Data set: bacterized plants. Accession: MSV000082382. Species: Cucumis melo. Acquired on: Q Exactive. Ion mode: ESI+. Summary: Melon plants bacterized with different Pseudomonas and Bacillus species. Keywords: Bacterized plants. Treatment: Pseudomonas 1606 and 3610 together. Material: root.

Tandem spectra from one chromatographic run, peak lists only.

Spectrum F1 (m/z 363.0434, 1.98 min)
84.960:5 208.040:20 226.051:5 335.050:29 353.059:100 363.043:48

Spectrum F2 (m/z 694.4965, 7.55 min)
327.078:7 383.142:19 408.654:5 439.203:58 469.280:4 495.266:100 532.359:5 551.329:46 602.005:4 607.391:52 663.457:28

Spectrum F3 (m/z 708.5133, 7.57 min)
134.982:8 327.078:19 383.141:41 439.203:59 495.266:100 551.329:60 596.473:8 607.391:76 663.454:53

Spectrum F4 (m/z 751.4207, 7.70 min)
124.938:3 155.894:2 156.964:29 184.073:19 196.995:8 198.975:9 205.098:2 270.096:2 323.196:35 451.222:14 473.205:32 511.614:3 596.471:4 694.454:3 751.427:100
